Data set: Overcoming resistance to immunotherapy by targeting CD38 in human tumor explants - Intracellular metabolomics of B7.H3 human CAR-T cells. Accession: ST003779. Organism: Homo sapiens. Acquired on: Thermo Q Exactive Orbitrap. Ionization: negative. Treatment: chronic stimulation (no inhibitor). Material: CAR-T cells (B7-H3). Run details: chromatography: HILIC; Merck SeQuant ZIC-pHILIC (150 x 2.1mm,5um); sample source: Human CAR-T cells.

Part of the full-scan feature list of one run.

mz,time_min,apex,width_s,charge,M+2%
231.978,7.00,2.3e5,15,-,-
305.022,7.00,2.0e5,18,-,-
346.974,7.00,1.8e5,19,-,-
142.998,7.02,5.7e5,8,-,-
210.039,7.02,3.8e5,15,-,-
307.066,7.02,3.6e5,15,1,-
213.012,7.02,2.4e5,5,-,-
128.029,7.02,2.3e5,7,-,-
217.002,7.02,1.7e5,14,-,-
302.000,7.02,1.6e5,6,-,-
243.061,7.03,1.3e6,9,-,-
155.001,7.03,1.2e6,78,-,-
320.062,7.03,8.4e5,9,1,-
279.059,7.03,5.4e5,5,-,-
302.051,7.03,4.5e5,19,-,-
324.033,7.03,3.0e5,6,-,-
232.020,7.03,1.9e5,7,-,-
327.082,7.03,1.4e5,5,-,-
117.019,7.05,8.3e5,10,-,-
150.017,7.05,7.8e5,8,-,-
134.049,7.05,5.8e5,8,-,-
338.099,7.05,4.3e5,8,-,-
221.066,7.05,3.4e5,8,-,-
284.088,7.05,3.1e5,7,-,-
270.072,7.05,2.7e5,7,-,-
356.109,7.05,2.4e5,10,-,-
285.072,7.05,2.3e5,13,-,-
269.077,7.05,2.3e5,8,-,-
257.077,7.05,2.1e5,8,-,-
240.051,7.05,2.1e5,28,-,-
264.096,7.05,2.0e5,8,-,-
100.004,7.05,1.8e5,73,-,-
336.081,7.05,1.8e5,9,-,-
363.020,7.05,1.7e5,20,-,-
123.056,7.07,1.5e6,9,1,-
331.066,7.07,1.1e6,14,1,-
214.035,7.07,1.1e6,7,-,-
183.077,7.07,1.0e6,9,-,-
156.030,7.07,9.8e5,6,-,-
447.089,7.07,9.3e5,6,1,-
417.067,7.07,8.9e5,9,1,-
254.077,7.07,8.0e5,10,-,-
251.003,7.07,7.6e5,7,-,-
227.067,7.07,6.5e5,8,-,-
271.056,7.07,6.0e5,8,-,-
126.019,7.07,5.9e5,13,-,-
170.009,7.07,5.9e5,7,-,-
140.035,7.07,5.7e5,8,-,-
152.035,7.07,5.5e5,8,-,-
303.052,7.07,5.4e5,6,-,-
326.088,7.07,5.2e5,8,-,-
213.040,7.07,5.2e5,9,-,-
328.067,7.07,4.6e5,7,-,-
256.045,7.07,4.4e5,9,-,-
270.101,7.07,4.3e5,60,-,-
184.025,7.07,3.9e5,7,-,-
244.046,7.07,3.7e5,19,-,-
177.040,7.07,3.4e5,15,-,-
125.024,7.07,3.1e5,56,-,-
387.056,7.07,3.1e5,8,-,-
343.028,7.07,3.0e5,6,-,-
301.056,7.07,2.8e5,8,-,-
73.029,7.07,2.8e5,8,-,-
202.072,7.07,2.8e5,9,-,-
167.046,7.07,2.7e5,15,-,-
342.094,7.07,2.6e5,9,-,-
220.082,7.07,2.6e5,7,-,-
315.071,7.07,2.4e5,9,-,-
369.007,7.07,2.4e5,9,-,-
115.040,7.07,2.3e5,56,-,-
298.055,7.07,2.3e5,8,-,-
420.077,7.07,2.3e5,5,-,-
129.032,7.07,2.3e5,8,-,-
424.097,7.07,2.2e5,6,-,-
141.006,7.07,2.2e5,6,-,-
435.077,7.07,2.2e5,12,-,-
357.093,7.07,2.2e5,9,-,-
344.025,7.07,2.1e5,5,-,-
206.066,7.07,2.1e5,7,-,-
218.066,7.07,2.1e5,8,-,-
355.077,7.07,2.1e5,8,-,-
347.061,7.07,2.0e5,14,-,-
154.051,7.07,2.0e5,12,-,-
373.077,7.07,2.0e5,42,-,-
333.046,7.07,2.0e5,8,-,-
377.035,7.07,1.9e5,6,-,-
212.067,7.07,1.9e5,8,-,-
172.061,7.07,1.9e5,10,-,-
337.066,7.07,1.9e5,10,-,-
112.040,7.07,1.9e5,9,-,-
313.056,7.07,1.8e5,13,-,-
265.045,7.07,1.8e5,16,-,-
313.103,7.07,1.8e5,13,-,-
313.067,7.07,1.8e5,10,-,-
310.056,7.07,1.7e5,9,-,-
179.046,7.07,1.6e5,43,-,-
141.067,7.07,1.6e5,27,-,-
250.006,7.07,1.6e5,5,-,-
221.081,7.07,1.5e5,6,-,-
377.046,7.07,1.5e5,7,-,-
317.051,7.09,1.4e6,9,1,18
182.093,7.09,9.7e5,8,-,-
274.056,7.09,9.3e5,22,1,13
329.051,7.09,9.1e5,9,1,-
285.024,7.09,8.8e5,8,-,-
263.040,7.09,7.8e5,23,-,-
465.099,7.09,7.5e5,7,1,-
88.988,7.09,6.0e5,16,-,-
247.045,7.09,5.5e5,14,-,-
203.019,7.09,5.4e5,8,-,-
377.072,7.09,5.3e5,9,-,-
347.042,7.09,4.6e5,6,-,-
171.066,7.09,4.6e5,9,-,-
113.024,7.09,4.5e5,8,-,-
311.051,7.09,4.4e5,7,-,-
243.051,7.09,4.0e5,12,-,-
83.014,7.09,3.6e5,14,-,-
199.072,7.09,3.6e5,13,-,-
144.030,7.09,3.4e5,15,-,-
216.051,7.09,3.0e5,10,-,-
384.104,7.09,2.9e5,10,-,-
212.056,7.09,2.8e5,16,-,-
351.104,7.09,2.7e5,12,-,-
116.035,7.09,2.6e5,36,-,-
242.066,7.09,2.6e5,10,-,-
361.040,7.09,2.5e5,7,-,-
170.045,7.09,2.4e5,8,-,-
376.099,7.09,2.2e5,12,-,-
207.050,7.09,2.2e5,23,-,-
128.983,7.09,2.2e5,10,-,-
118.051,7.09,2.2e5,7,-,-
266.066,7.09,1.9e5,5,-,-
271.045,7.09,1.8e5,13,-,-
215.056,7.09,1.7e5,10,-,-
438.089,7.09,1.6e5,10,-,-
339.083,7.09,1.6e5,21,-,-
230.030,7.09,1.5e5,12,-,-
259.129,7.09,1.5e5,19,-,-
327.046,7.09,1.5e5,7,-,-
139.999,7.11,1.3e6,8,-,-
127.003,7.11,1.0e6,13,-,-
169.014,7.11,6.6e5,8,-,-
211.024,7.11,5.4e5,12,-,-
385.088,7.11,4.5e5,14,-,-
197.056,7.11,4.2e5,14,-,-
389.072,7.11,4.0e5,10,-,-
140.986,7.11,3.7e5,7,-,-
211.072,7.11,3.3e5,15,-,-
98.024,7.11,3.2e5,22,-,-
235.045,7.11,2.4e5,10,-,-
254.030,7.11,2.4e5,9,-,-
227.019,7.11,2.2e5,14,-,-
204.051,7.11,1.9e5,13,-,-
303.071,7.11,1.8e5,16,-,-
193.035,7.11,1.8e5,9,-,-
272.040,7.11,1.8e5,16,-,-
445.061,7.11,1.8e5,9,-,-
226.035,7.11,1.7e5,16,-,-
253.046,7.11,1.6e5,10,-,-
192.077,7.11,1.6e5,10,-,-
333.082,7.11,1.5e5,16,-,-
399.056,7.11,1.5e5,10,-,-
155.046,7.13,1.1e6,9,-,-
199.024,7.13,1.0e6,9,-,-
198.040,7.13,7.7e5,12,-,-
154.014,7.13,7.2e5,14,-,-
381.030,7.13,4.7e5,13,-,-
143.035,7.13,4.4e5,15,-,-
154.998,7.13,4.2e5,10,-,-
110.024,7.13,3.6e5,14,-,-
231.031,7.13,3.4e5,6,-,-
203.036,7.13,3.3e5,6,-,-
124.991,7.13,3.1e5,7,-,-
124.004,7.13,2.6e5,10,-,-
373.041,7.13,2.4e5,10,-,-
300.035,7.13,2.2e5,47,-,-
230.066,7.13,2.0e5,85,-,-
174.040,7.13,1.7e5,12,-,-
116.983,7.13,1.7e5,12,-,-
136.040,7.13,1.6e5,10,-,-
247.093,7.13,1.6e5,29,-,-
329.067,7.13,1.5e5,10,-,-
405.067,7.13,1.4e5,14,-,-
289.056,7.15,7.0e5,14,1,-
293.051,7.15,6.8e5,15,-,-
330.063,7.15,5.7e5,14,-,-
339.056,7.15,5.4e5,13,-,-
239.019,7.15,2.8e5,50,-,-
349.041,7.15,2.6e5,8,-,-
114.019,7.15,2.6e5,21,-,-
155.035,7.15,1.5e5,75,-,-
158.014,7.17,6.8e5,7,-,-
223.045,7.17,4.7e5,10,-,-
273.024,7.17,3.7e5,10,-,-
161.045,7.17,1.8e5,16,-,-
425.083,7.17,1.6e5,10,-,-
178.982,7.17,1.5e5,7,-,-
189.040,7.19,1.5e6,10,1,-
254.015,7.19,9.0e5,12,-,-
205.035,7.19,6.7e5,9,-,-
